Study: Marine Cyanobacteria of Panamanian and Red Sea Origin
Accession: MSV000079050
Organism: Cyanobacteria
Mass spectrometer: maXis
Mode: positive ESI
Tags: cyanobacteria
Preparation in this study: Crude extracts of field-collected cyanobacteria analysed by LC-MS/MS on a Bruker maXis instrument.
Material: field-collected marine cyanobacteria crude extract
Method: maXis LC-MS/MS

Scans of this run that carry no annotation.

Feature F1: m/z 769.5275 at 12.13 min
M/Z, height
119.082, 0.09
274.159, 0.10
288.152, 0.09
319.172, 0.15
332.147, 0.14
333.155, 0.09
334.167, 0.16
343.154, 0.09
343.199, 0.09
346.172, 0.15
351.227, 0.10
361.225, 0.11
421.254, 0.25
422.260, 0.21
430.290, 0.19
433.242, 0.09
477.317, 0.24
481.275, 0.09
533.365, 0.09
579.375, 0.09
600.346, 0.11
606.420, 0.09
607.419, 0.12
709.509, 0.17
751.546, 0.09
766.520, 0.11
767.516, 0.15
769.531, 1.00

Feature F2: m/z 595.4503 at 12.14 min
M/Z, height
150.087, 0.10
163.107, 0.09
190.122, 0.06
192.139, 0.12
218.120, 0.09
220.096, 0.09
225.075, 0.10
264.124, 0.24
281.136, 0.06
282.133, 0.15
310.276, 0.07
313.194, 0.15
334.239, 0.09
338.194, 0.17
339.199, 0.06
394.270, 0.06
411.272, 0.14
450.317, 0.07
488.298, 0.09
574.454, 0.06
577.524, 0.06
578.461, 0.07
592.416, 0.06
592.480, 0.09
592.563, 0.07
593.397, 0.10
593.472, 0.06
595.454, 1.00

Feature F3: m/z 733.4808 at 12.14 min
M/Z, height
146.111, 0.07
147.136, 0.06
169.105, 0.06
203.890, 0.07
207.106, 0.07
261.072, 0.07
279.079, 0.07
341.109, 0.07
377.141, 0.10
449.218, 0.19
450.214, 0.07
561.344, 0.11
562.331, 0.07
594.247, 0.07
604.446, 0.13
605.456, 0.07
619.401, 0.08
621.366, 0.19
622.400, 0.10
673.462, 0.21
674.461, 0.11
729.381, 0.07
730.417, 0.08
730.524, 0.14
731.056, 0.08
731.357, 0.07
731.527, 0.24
733.485, 1.00

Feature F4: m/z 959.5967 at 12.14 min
M/Z, height
163.109, 0.11
221.155, 0.10
308.199, 0.11
324.702, 0.18
334.196, 0.10
352.188, 0.16
370.204, 0.15
380.182, 0.11
398.191, 0.19
399.193, 0.10
416.199, 0.15
417.205, 0.11
418.200, 0.13
421.154, 0.16
486.358, 0.11
488.418, 0.10
565.280, 0.11
630.635, 0.10
669.171, 0.16
687.179, 0.11
838.546, 0.10
898.571, 0.12
899.596, 0.19
900.593, 0.13
901.622, 0.10
955.619, 0.12
957.599, 0.11
959.603, 1.00

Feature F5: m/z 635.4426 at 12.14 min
M/Z, height
147.088, 0.07
220.091, 0.04
227.118, 0.05
250.249, 0.07
262.252, 0.09
267.113, 0.13
281.067, 0.04
297.057, 0.05
323.169, 0.05
333.298, 0.05
368.219, 0.10
393.198, 0.09
409.182, 0.06
409.228, 0.08
410.181, 0.05
411.201, 0.09
477.337, 0.06
521.311, 0.15
522.306, 0.06
523.329, 0.14
540.465, 0.05
616.592, 0.08
632.250, 0.06
632.452, 0.06
633.431, 0.49
633.629, 0.05
635.448, 1.00

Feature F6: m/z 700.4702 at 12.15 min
M/Z, height
201.088, 0.04
219.103, 0.04
246.152, 0.05
256.133, 0.07
261.110, 0.10
262.254, 0.11
267.084, 0.05
274.146, 0.10
280.260, 0.05
292.152, 0.05
302.138, 0.07
303.139, 0.05
320.151, 0.20
321.154, 0.06
364.178, 0.05
416.202, 0.09
445.260, 0.04
500.480, 0.04
528.333, 0.11
529.328, 0.10
588.355, 0.05
640.457, 0.12
642.475, 0.04
680.527, 0.05
680.560, 0.06
697.588, 0.05
698.531, 0.05
700.478, 1.00

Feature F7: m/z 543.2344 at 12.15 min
M/Z, height
135.118, 0.04
313.268, 0.04
315.281, 0.06
434.210, 0.06
441.210, 0.09
442.227, 0.07
456.235, 0.25
457.233, 0.09
468.191, 0.04
469.194, 0.04
482.205, 0.04
483.204, 0.06
484.232, 0.04
501.217, 0.05
515.237, 0.06
540.372, 0.05
540.476, 0.05
541.408, 0.14
541.537, 0.04
543.238, 1.00

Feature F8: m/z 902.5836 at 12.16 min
M/Z, height
170.009, 0.14
258.185, 0.10
285.130, 0.10
349.124, 0.17
432.200, 0.11
516.252, 0.11
531.237, 0.19
532.238, 0.11
539.268, 0.12
559.232, 0.22
560.225, 0.12
563.266, 0.54
564.260, 0.18
591.262, 0.57
592.267, 0.36
593.264, 0.10
622.288, 0.14
623.288, 0.45
624.284, 0.14
671.433, 0.10
842.572, 0.11
845.529, 0.13
846.530, 0.10
869.555, 0.11
887.596, 0.11
899.592, 0.18
900.592, 0.30
902.595, 1.00

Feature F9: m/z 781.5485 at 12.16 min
M/Z, height
199.147, 0.08
254.155, 0.17
259.094, 0.07
272.163, 0.14
282.150, 0.26
300.160, 0.44
301.163, 0.10
305.151, 0.08
318.170, 0.49
319.163, 0.07
328.155, 0.26
329.153, 0.08
346.165, 1.00
347.170, 0.12
364.174, 0.22
402.229, 0.11
420.239, 0.28
554.345, 0.09
592.385, 0.21
614.365, 0.19
666.460, 0.10
674.388, 0.13
704.503, 0.13
726.490, 0.47
727.494, 0.08
779.495, 0.10
779.560, 0.10
781.551, 0.15

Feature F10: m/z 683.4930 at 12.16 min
M/Z, height
98.100, 0.08
145.100, 0.10
207.059, 0.10
228.136, 0.11
242.129, 0.11
244.139, 0.09
251.090, 0.10
261.124, 0.11
269.103, 0.09
288.122, 0.12
306.126, 0.09
308.145, 0.10
335.215, 0.24
407.237, 0.14
424.224, 0.10
494.349, 0.09
514.308, 0.12
519.363, 0.54
520.368, 0.16
571.368, 0.10
575.328, 0.09
576.349, 0.13
626.433, 0.12
628.455, 0.09
680.557, 0.09
681.566, 0.12
681.608, 0.11
683.495, 1.00

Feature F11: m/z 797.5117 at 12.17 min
M/Z, height
122.096, 0.09
149.133, 0.11
153.086, 0.06
184.070, 0.12
217.100, 0.11
259.094, 0.08
277.103, 0.08
288.162, 0.08
293.171, 0.05
294.285, 0.06
323.110, 0.10
347.164, 0.09
363.170, 0.05
380.165, 0.12
394.225, 0.09
453.253, 0.07
517.277, 0.18
519.291, 0.11
521.307, 0.19
530.708, 0.06
540.831, 0.06
653.341, 0.07
734.539, 0.06
794.526, 0.07
794.757, 0.05
795.589, 0.09
795.647, 0.07
797.516, 1.00

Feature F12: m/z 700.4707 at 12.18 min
M/Z, height
165.054, 0.02
228.139, 0.03
246.146, 0.05
256.136, 0.06
261.109, 0.03
265.106, 0.03
274.142, 0.05
284.128, 0.06
292.154, 0.03
293.155, 0.02
302.139, 0.06
303.140, 0.03
317.174, 0.03
320.148, 0.23
321.148, 0.06
416.202, 0.07
445.253, 0.02
472.263, 0.02
476.219, 0.02
528.326, 0.13
529.341, 0.03
533.310, 0.02
588.352, 0.12
640.453, 0.13
641.458, 0.09
642.456, 0.03
698.528, 0.02
700.475, 1.00
